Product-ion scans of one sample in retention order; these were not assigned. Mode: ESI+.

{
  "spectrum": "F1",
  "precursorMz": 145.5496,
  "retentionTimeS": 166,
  "mz": [121.9666,123.9685,132.0202,122.0222,129.0129,132.0636,124.0146,97.9892,105.9521,108.9943],
  "I": [100.0,71.1,57.7,56.7,56.7,54.6,51.6,48.5,47.4,47.4]
}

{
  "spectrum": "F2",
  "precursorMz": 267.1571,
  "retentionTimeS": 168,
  "mz": [267.1580,249.1117,249.1429,250.1143,186.1124,159.0813,187.0762,123.0823,199.0678,157.0587],
  "I": [100.0,72.6,13.4,12.8,11.7,11.3,8.8,8.7,8.6,8.3]
}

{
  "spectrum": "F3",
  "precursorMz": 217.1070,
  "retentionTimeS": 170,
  "mz": [217.1048,111.0470,173.0793,206.0712,142.0567,105.0372,196.0829,203.0003,165.0515,79.0573],
  "I": [100.0,34.5,27.6,23.6,22.4,21.8,20.1,19.5,18.7,18.1]
}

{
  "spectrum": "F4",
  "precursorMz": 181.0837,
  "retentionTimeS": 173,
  "mz": [181.0835,159.0508,139.9601,93.0710,121.0461,154.0639,154.0311,169.0783,159.9676,149.9671],
  "I": [100.0,46.0,33.5,31.4,29.8,28.2,25.8,24.6,24.2,23.0]
}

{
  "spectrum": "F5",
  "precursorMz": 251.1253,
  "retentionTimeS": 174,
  "mz": [251.1260,232.0491,207.0655,109.0669,132.0863,176.0777,117.0885,176.0461,198.0844,233.1211],
  "I": [100.0,28.7,23.4,20.8,20.5,20.2,18.1,18.1,18.1,18.1]
}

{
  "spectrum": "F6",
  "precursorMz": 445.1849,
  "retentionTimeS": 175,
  "mz": [293.1407,445.1812,275.1249,409.1483,163.0435,123.0441,151.0391,230.0243,153.0546,223.0538],
  "I": [100.0,73.8,45.8,37.8,36.0,31.8,30.8,29.0,26.9,25.5]
}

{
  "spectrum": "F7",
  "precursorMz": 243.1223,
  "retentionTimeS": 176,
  "mz": [243.1242,207.1008,125.0947,225.1111,143.1083,147.0813,193.1016,175.0830,209.1590,126.0624],
  "I": [100.0,44.9,41.3,39.0,33.4,30.2,23.9,23.6,23.6,23.3]
}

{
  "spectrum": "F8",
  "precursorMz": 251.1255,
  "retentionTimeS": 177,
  "mz": [251.1272,175.1350,117.0903,173.1325,230.0693,190.0935,209.0612,226.0520,149.0941,170.8614],
  "I": [100.0,27.4,17.8,15.0,15.0,14.6,14.4,13.5,13.1,13.0]
}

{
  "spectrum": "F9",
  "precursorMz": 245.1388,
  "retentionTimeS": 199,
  "mz": [245.1413,209.1182,227.1302,121.1047,172.0982,205.1333,181.1169,84.0535,180.0945,203.0029],
  "I": [100.0,33.0,18.0,16.0,16.0,15.3,14.0,13.3,13.1,13.1]
}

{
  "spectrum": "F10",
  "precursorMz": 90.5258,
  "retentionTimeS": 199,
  "mz": [79.0209,90.5241,76.5112,88.0219,88.7397],
  "I": [100.0,96.5,47.8,45.2,11.3]
}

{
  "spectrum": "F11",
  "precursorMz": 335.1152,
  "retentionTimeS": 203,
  "mz": [230.0700,160.9890,105.0330,301.1685,229.0735,231.0724,239.0920,267.0540,240.1001,295.0493],
  "I": [100.0,16.9,12.1,11.9,11.4,10.1,9.8,9.8,9.7,9.0]
}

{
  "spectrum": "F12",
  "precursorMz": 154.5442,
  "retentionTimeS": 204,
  "mz": [109.1010,105.0330,145.0156,95.0870,113.9647,119.0849,127.1117,111.0790,143.0395,85.0673],
  "I": [100.0,23.0,15.8,14.9,14.5,10.8,9.7,9.2,7.2,6.8]
}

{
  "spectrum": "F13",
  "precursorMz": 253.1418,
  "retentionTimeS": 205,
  "mz": [253.1419,163.0754,195.1032,215.0197,172.0941,229.0777,235.1666,237.1499,157.0912,195.1379],
  "I": [100.0,22.0,18.2,14.3,14.1,14.1,12.7,11.3,10.1,10.1]
}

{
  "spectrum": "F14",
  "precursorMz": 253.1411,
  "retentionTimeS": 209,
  "mz": [253.1390,229.0712,195.1021,211.0656,224.0715,160.0533,205.0162,207.1482,212.0819,150.9986],
  "I": [100.0,70.4,58.7,41.8,39.7,38.6,37.6,37.6,36.5,33.3]
}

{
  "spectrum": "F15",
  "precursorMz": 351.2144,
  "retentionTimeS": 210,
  "mz": [351.2159,332.2227,349.1995,349.1544,229.0692,181.0535,105.0351,333.2194,235.0940,314.2159],
  "I": [100.0,19.2,13.6,11.4,8.3,7.4,7.3,7.0,6.9,6.5]
}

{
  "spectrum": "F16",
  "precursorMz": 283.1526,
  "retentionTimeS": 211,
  "mz": [283.1507,223.1289,123.0818,265.1421,247.1346,214.0853,97.0680,196.1052,105.0317,192.0916],
  "I": [100.0,60.5,58.3,57.9,46.5,36.8,34.6,32.9,32.0,31.6]
}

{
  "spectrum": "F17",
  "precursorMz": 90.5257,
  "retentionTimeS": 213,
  "mz": [88.0227,79.0182,88.5264,79.1351],
  "I": [100.0,57.9,47.4,8.8]
}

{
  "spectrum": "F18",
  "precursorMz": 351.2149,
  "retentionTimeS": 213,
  "mz": [351.2161,133.0959,349.1605,349.2035,333.2134,332.2209,291.6918,213.0997,291.1302,196.0359],
  "I": [100.0,13.5,12.7,11.5,11.3,10.8,10.1,9.8,9.7,8.8]
}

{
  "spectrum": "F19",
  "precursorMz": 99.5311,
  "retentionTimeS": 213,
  "mz": [97.0277,82.0137,88.0239,76.0285],
  "I": [100.0,34.4,27.7,14.9]
}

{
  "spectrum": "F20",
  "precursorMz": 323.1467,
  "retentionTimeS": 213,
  "mz": [323.1473,306.2118,321.1211,321.1694,289.1801,225.1087,293.0619,182.0441,136.9959,147.0693],
  "I": [100.0,16.4,14.4,13.1,11.5,10.2,9.7,8.9,8.6,8.6]
}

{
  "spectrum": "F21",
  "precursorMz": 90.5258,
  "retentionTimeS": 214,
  "mz": [79.0176,88.0219,76.5147,90.5261],
  "I": [100.0,74.6,38.5,32.0]
}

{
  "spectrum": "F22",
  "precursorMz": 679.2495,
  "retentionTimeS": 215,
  "mz": [365.1354,337.1042,366.1357,335.1811,351.2125,323.1440,367.1385,366.2305,483.6864,297.0952],
  "I": [100.0,37.8,26.7,25.0,20.3,13.0,12.8,10.3,9.7,9.1]
}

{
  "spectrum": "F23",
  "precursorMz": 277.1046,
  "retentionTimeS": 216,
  "mz": [277.1045,191.1010,247.1359,149.0293,247.1734,256.0890,105.0331,227.0397,262.2503,235.1241],
  "I": [100.0,11.6,10.2,10.0,9.5,9.1,8.8,8.8,8.8,8.7]
}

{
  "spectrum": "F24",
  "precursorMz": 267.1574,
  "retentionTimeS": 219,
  "mz": [267.1567,101.0595,183.0997,221.1561,99.0805,249.1179,104.1061,209.1422,209.0790,259.0888],
  "I": [100.0,17.0,15.6,13.2,12.5,11.7,11.4,11.4,11.2,11.1]
}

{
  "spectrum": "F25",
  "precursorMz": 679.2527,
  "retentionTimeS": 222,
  "mz": [365.1354,337.1057,366.1424,367.1392,346.2685,367.2060,351.2144,379.2096,645.2465,338.1102],
  "I": [100.0,37.8,22.0,16.8,14.3,11.7,10.7,10.6,10.1,10.0]
}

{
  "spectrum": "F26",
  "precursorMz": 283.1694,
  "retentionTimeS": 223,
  "mz": [107.0489,264.1339,261.0750,189.1248,267.1995,112.0731,144.0708,180.1410,203.0568,220.1722],
  "I": [100.0,29.5,27.1,25.3,20.3,18.9,17.9,17.1,17.1,17.1]
}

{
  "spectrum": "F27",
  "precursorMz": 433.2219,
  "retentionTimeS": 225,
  "mz": [307.1700,107.0499,308.1740,205.0846,431.2228,433.2164,149.0578,229.1415,243.1018,235.0957],
  "I": [100.0,83.0,24.4,21.7,21.1,19.7,19.5,18.0,17.6,16.4]
}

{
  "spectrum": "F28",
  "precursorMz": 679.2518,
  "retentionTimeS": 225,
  "mz": [365.1351,337.1047,261.1092,365.1915,338.1108,304.1409,335.1854,358.1747,366.1447,335.1407],
  "I": [100.0,51.7,21.6,20.6,15.8,14.1,11.9,11.2,11.2,10.9]
}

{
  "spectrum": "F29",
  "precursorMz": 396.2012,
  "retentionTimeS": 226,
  "mz": [396.2042,197.0834,172.1346,179.0666,206.0826,249.1497,209.1520,165.0529,225.0777,223.1412],
  "I": [100.0,19.9,18.2,18.1,16.8,16.5,15.1,13.8,13.1,13.0]
}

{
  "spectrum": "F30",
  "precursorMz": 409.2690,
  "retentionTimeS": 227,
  "mz": [409.2685,237.1613,219.1508,407.2038,238.1644,191.1532,220.1519,209.1526,407.2525,157.1235],
  "I": [100.0,76.2,39.3,33.3,17.8,14.8,10.3,7.8,6.8,6.8]
}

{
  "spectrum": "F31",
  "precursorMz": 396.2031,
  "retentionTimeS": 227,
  "mz": [396.2019,154.1282,193.0456,197.0847,224.0947,165.0490,341.2224,226.1500,354.1676,207.1085],
  "I": [100.0,24.5,23.0,22.8,19.3,15.8,14.3,14.1,14.1,13.9]
}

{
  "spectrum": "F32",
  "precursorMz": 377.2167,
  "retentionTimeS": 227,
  "mz": [99.0824,359.2040,217.1075,245.1382,375.1798,97.1054,222.1060,359.1464,129.0896,343.1901],
  "I": [100.0,87.9,65.5,57.6,54.5,48.5,47.9,44.8,42.4,42.4]
}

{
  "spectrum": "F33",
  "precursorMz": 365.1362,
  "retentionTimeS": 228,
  "mz": [365.1356,194.0781,167.0719,363.2173,349.1966,195.0953,217.0943,363.1777,105.0738,162.0208],
  "I": [100.0,12.0,11.0,10.8,10.7,10.6,10.4,7.7,7.0,7.0]
}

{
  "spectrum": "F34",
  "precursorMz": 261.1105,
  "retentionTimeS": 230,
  "mz": [203.1274,105.0322,163.0294,238.9440,243.1255,183.0386,202.0634,229.0812,244.1629,191.1449],
  "I": [100.0,86.1,76.9,75.9,74.1,66.7,63.9,60.2,56.5,55.5]
}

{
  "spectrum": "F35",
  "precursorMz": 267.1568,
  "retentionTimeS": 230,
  "mz": [267.1583,249.1517,115.0753,173.0932,247.0795,210.1781,257.1461,170.0982,229.0782,161.1002],
  "I": [100.0,27.6,26.0,22.1,18.8,17.1,15.8,15.5,15.3,14.7]
}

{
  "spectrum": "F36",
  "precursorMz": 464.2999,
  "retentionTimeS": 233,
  "mz": [464.2993,446.2862,447.2521,262.1773,267.1552,365.1884,462.2807,448.2954,274.1778,292.1874],
  "I": [100.0,19.2,15.3,14.2,11.5,11.4,10.6,9.8,9.6,9.1]
}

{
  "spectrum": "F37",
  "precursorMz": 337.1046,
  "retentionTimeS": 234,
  "mz": [337.1033,335.1812,149.0626,209.0928,223.1397,237.1127,136.0748,319.2897,189.1080,303.1707],
  "I": [100.0,48.4,6.6,5.0,4.4,4.4,4.4,4.4,4.3,4.3]
}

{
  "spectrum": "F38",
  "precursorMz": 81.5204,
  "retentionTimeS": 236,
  "mz": [79.0173],
  "I": [100.0]
}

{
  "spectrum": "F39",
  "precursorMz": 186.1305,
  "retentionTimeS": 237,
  "mz": [163.1150,186.1313,127.0921,145.1029,181.1242,164.1179,127.0756,111.0441,144.0027,167.0455],
  "I": [100.0,71.2,64.9,54.4,40.4,38.9,26.3,24.9,23.9,23.2]
}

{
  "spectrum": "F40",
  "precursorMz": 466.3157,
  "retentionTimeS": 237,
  "mz": [466.3152,448.3042,265.1490,447.2970,292.1902,199.0760,167.1066,256.0761,309.1351,401.2501],
  "I": [100.0,15.8,14.2,14.2,13.9,10.5,10.3,9.9,9.9,9.4]
}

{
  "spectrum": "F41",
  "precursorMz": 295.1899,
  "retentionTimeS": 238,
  "mz": [209.1186,295.1874,155.1062,259.1714,99.0783,293.2013,237.1219,179.1058,293.1694,153.0529],
  "I": [100.0,89.3,56.1,49.5,48.5,47.9,40.8,40.3,35.2,34.2]
}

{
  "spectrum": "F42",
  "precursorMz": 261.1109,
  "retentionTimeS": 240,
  "mz": [192.0813,242.1879,164.0133,241.0908,259.1266,169.0832,221.1141,94.0710,200.0842,229.0691],
  "I": [100.0,89.8,78.6,77.6,73.5,70.4,70.4,69.4,68.4,66.3]
}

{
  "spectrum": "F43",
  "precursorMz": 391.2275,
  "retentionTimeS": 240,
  "mz": [373.2219,125.0955,246.1409,111.0812,231.1255,355.2078,217.1449,389.1086,227.1236,189.1098],
  "I": [100.0,66.5,65.5,63.0,58.0,56.5,51.0,48.0,46.5,46.0]
}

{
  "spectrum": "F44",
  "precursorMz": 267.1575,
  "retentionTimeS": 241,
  "mz": [267.1580,181.1213,209.1170,149.0972,227.0967,161.0580,237.0885,133.0631,221.1558,131.0873],
  "I": [100.0,42.4,29.9,27.4,26.7,25.6,25.6,24.6,24.6,23.8]
}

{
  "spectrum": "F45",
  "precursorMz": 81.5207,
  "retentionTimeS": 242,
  "mz": [79.0177],
  "I": [100.0]
}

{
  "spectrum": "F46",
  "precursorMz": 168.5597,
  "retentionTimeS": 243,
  "mz": [105.0331,115.0056,146.0632,137.0564,109.0230,166.0338,125.9888,126.0714,137.0122,105.9643],
  "I": [100.0,52.4,31.3,30.5,26.0,26.0,25.2,24.8,24.4,24.0]
}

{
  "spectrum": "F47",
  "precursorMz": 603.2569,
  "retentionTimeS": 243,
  "mz": [365.1360,366.1423,261.1120,365.1928,367.1405,335.1822,181.0495,333.1615,256.0955,263.1398],
  "I": [100.0,21.8,20.1,12.4,8.9,7.4,5.9,5.7,5.1,5.1]
}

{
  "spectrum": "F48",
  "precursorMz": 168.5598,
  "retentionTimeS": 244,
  "mz": [105.0339,151.0476,143.0037,157.0546,88.0276,107.0888,149.0943,166.0593,141.0206,101.0273],
  "I": [100.0,83.7,80.4,78.3,77.2,66.3,66.3,62.0,58.7,57.6]
}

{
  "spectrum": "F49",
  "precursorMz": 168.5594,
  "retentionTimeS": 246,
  "mz": [105.0335,166.0568,167.0412,157.0527,164.0644,109.1001,155.0445,112.9909,129.9743,133.0191],
  "I": [100.0,25.4,22.8,16.6,11.9,10.8,10.7,9.4,9.4,8.9]
}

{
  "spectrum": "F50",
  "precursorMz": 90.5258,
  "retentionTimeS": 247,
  "mz": [88.0228,79.0176,88.5226,90.5223],
  "I": [100.0,73.4,72.4,60.6]
}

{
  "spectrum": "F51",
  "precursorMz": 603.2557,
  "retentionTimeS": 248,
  "mz": [365.1369,261.1096,366.1393,363.1756,365.1920,262.1130,367.2129,367.1703,370.1939,365.0690],
  "I": [100.0,22.9,19.2,6.8,6.7,6.6,3.9,3.4,3.2,2.8]
}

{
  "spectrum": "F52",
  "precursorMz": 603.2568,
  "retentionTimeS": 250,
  "mz": [365.1358,261.1109,366.1404,365.1898,262.1095,367.1628,165.1000,243.1034,367.1469,317.1373],
  "I": [100.0,40.8,22.7,7.0,6.3,4.8,4.8,4.3,4.0,4.0]
}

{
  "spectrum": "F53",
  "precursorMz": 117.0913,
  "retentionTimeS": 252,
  "mz": [117.0887,116.0908,116.1101,117.0676],
  "I": [100.0,46.8,30.8,30.1]
}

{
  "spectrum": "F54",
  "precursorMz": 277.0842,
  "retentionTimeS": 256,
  "mz": [258.1049,277.0838,166.0748,158.1295,232.1794,95.0498,179.0104,201.1378,225.0939,275.1686],
  "I": [100.0,67.2,65.5,57.4,54.1,52.5,52.5,52.5,52.5,52.5]
}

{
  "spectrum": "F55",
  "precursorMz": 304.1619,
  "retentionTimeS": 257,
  "mz": [295.1531,105.0325,245.1118,225.0898,160.9878,224.0820,143.0710,229.0755,269.1032,219.0998],
  "I": [100.0,92.4,71.3,70.8,69.6,60.8,60.3,55.0,52.6,46.2]
}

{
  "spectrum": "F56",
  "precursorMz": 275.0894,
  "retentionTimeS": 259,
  "mz": [275.0894,205.0418,214.1222,258.2011,216.1109,244.1217,163.1436,251.1305,256.1524,238.1578],
  "I": [100.0,13.8,12.2,12.2,11.3,10.9,10.7,9.8,9.8,9.5]
}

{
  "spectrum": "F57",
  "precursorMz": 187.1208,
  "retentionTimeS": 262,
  "mz": [187.1202,169.1187,184.0908,91.0394,167.0806,176.8356,163.1169,165.0769,175.0871,105.0321],
  "I": [100.0,45.2,24.0,23.0,23.0,19.9,18.7,18.1,17.8,16.8]
}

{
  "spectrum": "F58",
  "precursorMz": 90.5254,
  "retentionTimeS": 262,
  "mz": [88.0241,79.0168,79.5211,85.5200,88.1806,88.8072],
  "I": [100.0,57.3,45.2,41.9,16.9,11.3]
}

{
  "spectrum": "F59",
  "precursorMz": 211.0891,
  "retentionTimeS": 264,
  "mz": [211.0872,149.0601,105.0323,193.0737,168.0670,183.1007,189.0765,169.0766,195.1433,209.0967],
  "I": [100.0,36.7,13.3,12.9,10.3,10.2,8.0,7.0,6.8,6.3]
}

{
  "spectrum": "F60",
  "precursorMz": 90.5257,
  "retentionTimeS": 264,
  "mz": [88.0208,79.0171,88.0388,79.0343],
  "I": [100.0,68.8,47.2,32.8]
}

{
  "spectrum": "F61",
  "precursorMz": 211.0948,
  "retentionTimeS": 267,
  "mz": [149.0597,105.0329,193.0761,150.0643,193.1182,188.0773,192.0890,164.1026,97.9949,132.0405],
  "I": [100.0,75.8,39.4,20.4,19.0,18.8,16.1,15.2,14.9,14.7]
}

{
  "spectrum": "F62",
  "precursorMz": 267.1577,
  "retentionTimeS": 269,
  "mz": [267.1562,247.0986,171.0514,93.0691,191.0993,249.1200,216.9744,257.1657,250.1552,149.0313],
  "I": [100.0,38.6,34.2,32.0,30.3,29.4,27.6,26.8,26.3,25.9]
}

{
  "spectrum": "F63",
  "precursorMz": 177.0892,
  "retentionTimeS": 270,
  "mz": [136.0744,131.0965,174.0784,158.9632,177.0864,105.0331,128.0571,172.0964,134.0749,156.0649],
  "I": [100.0,76.4,67.9,63.2,62.3,61.3,59.4,58.5,56.6,55.7]
}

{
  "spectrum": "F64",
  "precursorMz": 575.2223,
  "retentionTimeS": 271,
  "mz": [337.1028,261.1074,365.1365,338.1090,573.3253,337.1432,262.1106,496.2153,295.2203,335.1841],
  "I": [100.0,58.8,28.0,26.6,19.2,16.5,16.3,15.5,13.9,13.9]
}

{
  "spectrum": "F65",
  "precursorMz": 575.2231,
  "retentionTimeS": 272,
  "mz": [337.1037,261.1116,365.1353,366.1262,337.1634,227.1238,293.1708,417.2455,275.1191,366.1812],
  "I": [100.0,36.9,27.8,26.6,21.3,17.6,17.4,15.8,15.4,15.1]
}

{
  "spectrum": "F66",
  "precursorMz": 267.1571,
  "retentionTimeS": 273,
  "mz": [267.1570,265.1430,248.1027,125.0465,131.0941,186.1126,145.0652,109.1063,153.0924,246.1305],
  "I": [100.0,38.6,36.2,30.1,29.3,28.1,26.0,25.6,25.6,24.4]
}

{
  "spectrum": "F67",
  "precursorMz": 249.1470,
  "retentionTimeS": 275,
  "mz": [249.1491,121.1028,195.0708,196.0996,207.0967,167.0393,131.0280,131.0940,212.9485,227.1324],
  "I": [100.0,60.6,51.5,50.8,47.7,46.2,43.9,43.9,43.9,42.4]
}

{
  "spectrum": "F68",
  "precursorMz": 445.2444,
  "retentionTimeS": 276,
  "mz": [239.1254,276.1983,427.2378,296.0988,443.2697,428.2464,227.1301,257.1337,168.1128,239.0857],
  "I": [100.0,68.3,62.9,55.5,51.5,50.0,48.0,48.0,47.0,47.0]
}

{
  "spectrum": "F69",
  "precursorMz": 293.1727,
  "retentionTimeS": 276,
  "mz": [293.1749,95.0843,214.1341,250.1331,233.0720,203.1418,272.1099,152.1566,195.1405,291.1521],
  "I": [100.0,40.8,40.2,39.7,37.0,36.4,36.4,35.9,35.9,35.3]
}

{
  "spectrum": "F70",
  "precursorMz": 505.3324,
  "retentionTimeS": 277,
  "mz": [505.3343,261.1030,503.3058,163.0753,227.1306,181.1206,317.1715,345.1190,448.2684,293.1401],
  "I": [100.0,33.0,28.7,24.0,20.6,19.1,17.8,17.8,17.1,16.3]
}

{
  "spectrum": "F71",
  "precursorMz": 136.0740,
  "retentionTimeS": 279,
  "mz": [136.0747,100.9854,94.0595,121.0308,97.9930,101.0294],
  "I": [100.0,23.3,20.9,18.6,14.2,2.4]
}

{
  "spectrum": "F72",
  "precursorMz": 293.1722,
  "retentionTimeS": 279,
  "mz": [293.1702,109.1022,277.2160,99.0784,209.0759,77.0391,242.1029,146.0584,275.2024,212.1053],
  "I": [100.0,77.4,63.3,51.4,48.0,42.9,41.8,39.6,38.4,37.9]
}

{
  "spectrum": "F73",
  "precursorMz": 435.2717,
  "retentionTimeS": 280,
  "mz": [435.2716,433.2136,433.2560,171.0966,417.2758,305.1476,333.2035,125.0288,277.0804,389.1877],
  "I": [100.0,14.6,13.1,12.6,8.1,7.9,7.8,7.3,7.1,6.8]
}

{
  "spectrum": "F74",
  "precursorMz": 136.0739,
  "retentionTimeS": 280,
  "mz": [136.0732,117.9404,127.0780,127.9266,124.0526],
  "I": [100.0,19.7,8.4,4.8,4.4]
}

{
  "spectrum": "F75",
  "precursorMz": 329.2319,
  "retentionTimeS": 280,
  "mz": [158.1445,111.0756,275.1939,311.2221,152.1150,119.0854,199.1576,327.2093,121.1010,163.1160],
  "I": [100.0,96.8,94.7,94.7,92.6,80.0,79.0,77.9,76.9,74.8]
}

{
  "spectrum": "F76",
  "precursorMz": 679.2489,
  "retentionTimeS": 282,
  "mz": [365.1365,366.1406,338.1064,337.1080,677.3850,259.1013,337.2014,429.2234,349.1648,171.1008],
  "I": [100.0,52.0,35.5,23.8,13.3,12.5,11.9,11.3,10.6,10.5]
}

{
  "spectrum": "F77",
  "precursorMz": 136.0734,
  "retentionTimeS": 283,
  "mz": [136.0739,97.9870,106.0379,98.1110],
  "I": [100.0,24.6,22.7,5.5]
}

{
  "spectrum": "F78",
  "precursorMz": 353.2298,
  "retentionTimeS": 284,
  "mz": [353.2290,351.2147,121.1007,351.1682,209.0729,319.2265,273.1306,228.0864,168.1153,187.1311],
  "I": [100.0,32.1,24.0,21.2,17.7,17.1,15.7,15.3,15.1,14.5]
}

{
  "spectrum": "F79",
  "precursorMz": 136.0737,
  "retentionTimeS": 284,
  "mz": [136.0747,133.0476,96.9192,95.0881,116.0007,117.0437,102.9871,113.0454],
  "I": [100.0,35.4,33.7,31.5,29.8,29.3,26.5,7.2]
}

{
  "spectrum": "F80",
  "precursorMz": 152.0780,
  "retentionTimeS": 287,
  "mz": [150.0742,135.0434,141.0699,132.0611,135.1173,147.0207,110.0365,129.0628,138.0229,137.0586],
  "I": [100.0,93.2,89.1,84.9,82.2,80.8,74.0,71.2,71.2,69.9]
}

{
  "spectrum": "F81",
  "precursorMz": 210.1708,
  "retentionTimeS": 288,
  "mz": [105.0344,149.0598,146.0655,105.0555,168.1256,193.1513,97.9909,168.0792,137.0726,166.1336],
  "I": [100.0,85.1,30.3,27.4,25.9,24.8,23.4,21.5,21.2,21.2]
}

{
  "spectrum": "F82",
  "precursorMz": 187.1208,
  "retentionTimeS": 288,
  "mz": [187.1186,141.0607,166.0721,161.0882,171.0643,107.0846,155.0716,107.0476,184.0785,169.0937],
  "I": [100.0,52.9,48.6,47.9,47.9,46.4,45.0,44.3,43.6,42.8]
}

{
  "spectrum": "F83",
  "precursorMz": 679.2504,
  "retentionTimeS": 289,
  "mz": [365.1345,337.1025,366.1346,338.1079,335.2175,367.1355,387.1899,368.1775,506.2527,458.8710],
  "I": [100.0,46.1,26.3,19.8,17.4,13.0,12.7,12.5,11.8,11.6]
}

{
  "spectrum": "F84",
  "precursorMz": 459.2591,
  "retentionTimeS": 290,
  "mz": [441.2503,253.1449,227.1286,271.1528,254.1451,459.2617,347.2311,280.1610,442.3108,109.0987],
  "I": [100.0,95.0,66.1,61.6,40.3,39.8,34.4,29.4,28.0,27.7]
}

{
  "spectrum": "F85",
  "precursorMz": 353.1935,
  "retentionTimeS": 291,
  "mz": [167.1059,353.1927,139.1246,107.0858,184.0703,187.0304,171.1032,114.0879,335.1802,213.0937],
  "I": [100.0,96.4,47.3,45.0,43.2,42.6,42.0,41.4,40.8,39.6]
}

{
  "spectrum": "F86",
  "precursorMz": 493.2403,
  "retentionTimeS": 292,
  "mz": [493.2405,491.2607,249.1092,245.1433,322.0526,261.1070,137.1307,210.1234,433.2049,283.2074],
  "I": [100.0,8.3,7.1,5.8,5.8,5.6,5.5,5.4,5.4,5.2]
}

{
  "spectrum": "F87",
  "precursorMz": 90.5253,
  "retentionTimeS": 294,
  "mz": [88.0220,79.0150,77.0129,87.8225],
  "I": [100.0,28.3,25.0,13.3]
}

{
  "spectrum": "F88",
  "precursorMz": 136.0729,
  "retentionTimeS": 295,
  "mz": [136.0722,107.2328],
  "I": [100.0,1.5]
}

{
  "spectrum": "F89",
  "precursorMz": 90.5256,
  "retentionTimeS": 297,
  "mz": [88.0223,79.0148,88.0089,87.0027],
  "I": [100.0,56.4,47.0,46.1]
}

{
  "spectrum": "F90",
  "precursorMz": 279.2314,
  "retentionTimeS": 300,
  "mz": [279.2356,105.0344,175.1140,258.0970,91.0545,184.0918,126.0064,147.1173,163.0778,250.0949],
  "I": [100.0,48.8,20.9,20.3,19.4,19.4,18.8,18.2,18.2,18.2]
}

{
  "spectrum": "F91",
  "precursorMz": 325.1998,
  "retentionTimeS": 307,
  "mz": [289.1779,291.1943,180.1108,151.0771,323.1876,307.1909,267.2598,323.2210,183.0961,123.1155],
  "I": [100.0,98.2,89.2,81.1,77.5,75.7,73.0,72.1,69.4,66.6]
}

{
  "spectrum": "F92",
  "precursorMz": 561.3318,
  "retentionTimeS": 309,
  "mz": [561.3390,543.3121,227.1264,213.1113,143.1077,544.3252,525.2954,245.1321,350.2126,373.2364],
  "I": [100.0,46.6,43.9,33.5,32.9,32.3,31.4,29.4,29.1,28.8]
}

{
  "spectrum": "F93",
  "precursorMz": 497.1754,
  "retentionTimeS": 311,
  "mz": [497.1767,261.1081,233.0774,381.0919,311.1749,302.1812,291.1991,121.1005,382.0903,495.2927],
  "I": [100.0,19.5,9.4,6.0,5.6,5.3,5.2,5.2,5.1,4.8]
}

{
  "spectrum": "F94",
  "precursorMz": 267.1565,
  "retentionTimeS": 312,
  "mz": [267.1555,251.1994,250.1557,109.0667,187.1037,216.1167,139.1496,183.0853,170.0488,213.0775],
  "I": [100.0,24.8,13.9,13.2,13.2,13.2,13.0,12.8,12.6,12.6]
}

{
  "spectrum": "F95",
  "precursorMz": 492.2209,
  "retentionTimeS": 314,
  "mz": [117.0903,149.0631,341.1050,261.1082,193.0882,172.1006,237.0832,490.2478,150.0594,163.0759],
  "I": [100.0,89.1,84.0,81.7,80.8,53.9,52.1,48.4,46.1,42.9]
}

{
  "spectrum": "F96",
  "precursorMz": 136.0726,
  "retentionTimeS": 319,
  "mz": [136.0726,126.0423,81.0746,93.0690],
  "I": [100.0,50.8,46.9,31.2]
}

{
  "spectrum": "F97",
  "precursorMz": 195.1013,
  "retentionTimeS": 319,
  "mz": [136.0745,167.0697,138.1010,186.0936,173.0044,121.0329,155.9816,181.0483,89.0554,152.9546],
  "I": [100.0,89.7,48.6,47.3,46.6,44.5,43.8,43.2,41.1,39.0]
}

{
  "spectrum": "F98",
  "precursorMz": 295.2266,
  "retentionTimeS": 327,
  "mz": [277.2200,279.2321,171.1067,99.0790,109.1006,241.1927,179.1031,125.0975,139.1085,279.1942],
  "I": [100.0,90.5,84.9,84.1,81.0,80.2,79.3,78.6,74.6,73.0]
}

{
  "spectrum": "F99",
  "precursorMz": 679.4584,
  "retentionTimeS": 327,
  "mz": [679.4594,365.1346,337.1035,338.1086,366.1395,365.2306,409.2142,335.2175,211.0639,191.0431],
  "I": [100.0,46.3,28.0,17.8,13.4,9.0,8.9,8.5,8.5,8.0]
}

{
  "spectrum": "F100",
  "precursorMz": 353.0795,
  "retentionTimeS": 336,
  "mz": [335.2480,181.0941,293.2289,269.2089,85.1014,100.1143,176.1465,243.1146,311.6840,319.1945],
  "I": [100.0,80.4,66.7,62.7,60.8,59.8,56.9,56.9,56.9,55.9]
}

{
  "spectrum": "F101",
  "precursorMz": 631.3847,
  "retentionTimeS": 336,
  "mz": [149.0609,299.2600,281.2485,315.1233,150.0637,317.2735,263.2371,337.1049,245.2246,105.0353],
  "I": [100.0,17.4,17.2,15.5,8.4,3.7,3.6,2.6,2.5,2.4]
}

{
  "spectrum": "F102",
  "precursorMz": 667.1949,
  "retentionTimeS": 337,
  "mz": [353.0814,373.2278,355.2188,355.0788,354.0852,337.2066,337.1060,319.1957,391.2403,349.1620],
  "I": [100.0,23.4,20.2,17.5,17.1,10.0,9.8,8.9,8.6,8.5]
}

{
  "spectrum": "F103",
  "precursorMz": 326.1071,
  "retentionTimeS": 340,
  "mz": [149.0602,105.0343,326.1064,324.2256,203.1559,291.1968,137.0982,193.1195,261.1888,309.1753],
  "I": [100.0,46.1,28.1,15.1,14.1,13.8,13.1,12.6,12.6,12.2]
}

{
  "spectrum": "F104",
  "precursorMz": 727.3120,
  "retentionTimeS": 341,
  "mz": [727.3139,411.2328,667.2944,285.1904,434.0803,225.1634,607.2764,337.1026,413.2058,353.2302],
  "I": [100.0,66.9,40.2,22.6,21.3,21.0,20.6,17.3,17.3,16.7]
}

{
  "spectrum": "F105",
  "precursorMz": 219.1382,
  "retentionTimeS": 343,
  "mz": [196.1226,105.0330,205.1268,160.9907,187.1148,195.0486,204.0618,169.1093,178.9995,215.0241],
  "I": [100.0,60.5,58.4,30.8,30.1,28.5,21.7,16.9,16.9,16.1]
}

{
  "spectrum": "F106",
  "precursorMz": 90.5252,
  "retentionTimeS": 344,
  "mz": [88.0222,79.0186,81.9974,88.5263,82.1559],
  "I": [100.0,39.5,38.4,33.1,30.2]
}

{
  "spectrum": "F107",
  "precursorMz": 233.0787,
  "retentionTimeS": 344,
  "mz": [233.0795,158.0893,211.0149,93.0748,87.0483,86.0613,132.0359,130.9962,131.0462,162.0637],
  "I": [100.0,20.6,18.9,18.3,17.8,17.2,17.2,16.9,16.3,16.0]
}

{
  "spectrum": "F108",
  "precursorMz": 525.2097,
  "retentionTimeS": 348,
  "mz": [525.2093,305.0982,261.1080,403.1711,523.3307,157.0818,337.1048,509.2684,247.0855,409.1256],
  "I": [100.0,22.8,21.3,12.7,11.4,8.5,8.4,7.3,6.2,5.4]
}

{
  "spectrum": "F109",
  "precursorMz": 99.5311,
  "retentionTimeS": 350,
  "mz": [97.0231,87.0067,96.0113,88.0015,88.1228],
  "I": [100.0,93.8,83.1,30.8,23.1]
}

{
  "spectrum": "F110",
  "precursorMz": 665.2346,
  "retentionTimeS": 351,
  "mz": [351.1207,337.1054,352.1220,338.1066,293.1808,663.3038,337.2287,211.1369,349.1745,663.3916],
  "I": [100.0,80.9,22.4,17.2,6.7,5.5,5.2,5.1,4.8,4.2]
}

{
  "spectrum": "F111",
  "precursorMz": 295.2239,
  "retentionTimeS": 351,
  "mz": [295.2232,277.2224,279.2264,141.1282,255.2294,160.9924,153.1317,255.2628,261.2208,293.2121],
  "I": [100.0,30.3,29.0,21.9,20.0,15.7,14.8,14.4,14.0,13.8]
}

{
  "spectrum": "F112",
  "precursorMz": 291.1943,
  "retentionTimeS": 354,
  "mz": [291.1939,193.1241,177.1238,147.1246,237.2292,258.1451,232.1761,231.1745,283.1271,111.0394],
  "I": [100.0,44.4,31.9,29.6,28.4,28.0,27.6,27.2,25.7,25.3]
}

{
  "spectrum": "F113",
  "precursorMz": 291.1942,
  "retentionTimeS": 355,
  "mz": [291.1913,264.0821,111.0839,278.1378,165.0892,209.9649,215.0659,95.0487,238.2224,131.0849],
  "I": [100.0,44.7,42.6,38.3,36.7,36.7,35.1,34.0,33.5,31.4]
}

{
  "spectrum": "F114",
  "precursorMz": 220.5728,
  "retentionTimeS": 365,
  "mz": [105.0333,209.0644,160.9904,179.0002,218.0676,106.0355,197.0105,215.0233,200.0534,196.1553],
  "I": [100.0,84.4,41.1,40.6,33.2,29.0,27.1,16.8,12.2,12.1]
}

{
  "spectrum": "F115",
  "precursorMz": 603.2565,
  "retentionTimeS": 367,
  "mz": [365.1356,261.1106,366.1413,262.1114,163.0732,263.1194,603.2475,365.9714,227.1232,293.2074],
  "I": [100.0,75.0,18.6,14.6,8.4,5.6,5.3,5.3,4.9,4.8]
}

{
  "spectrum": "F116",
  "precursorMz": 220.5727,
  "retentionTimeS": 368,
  "mz": [105.0335,209.0642,160.9898,179.0019,218.0667,197.0140,215.0228,210.0780,180.0064,153.0372],
  "I": [100.0,71.1,60.2,45.7,27.9,20.1,16.9,14.8,14.1,13.9]
}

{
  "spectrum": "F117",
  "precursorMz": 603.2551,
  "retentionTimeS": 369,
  "mz": [365.1362,261.1093,262.1169,366.1421,425.3336,367.1395,363.1265,261.1484,473.8150,601.3641],
  "I": [100.0,49.7,17.3,15.0,6.4,4.5,4.4,3.9,3.8,3.8]
}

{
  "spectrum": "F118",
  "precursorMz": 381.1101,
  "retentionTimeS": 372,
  "mz": [381.1122,365.2784,131.1056,225.2101,189.1219,284.2190,271.1519,153.1269,99.0804,133.0638],
  "I": [100.0,22.6,19.6,18.0,17.2,16.9,15.9,15.3,15.1,15.1]
}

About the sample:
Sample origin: Homo sapiens
Acquired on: maXis (Bruker Daltonics maXis series)
Preparation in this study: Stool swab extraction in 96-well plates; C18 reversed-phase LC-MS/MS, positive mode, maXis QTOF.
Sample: material: human stool
Data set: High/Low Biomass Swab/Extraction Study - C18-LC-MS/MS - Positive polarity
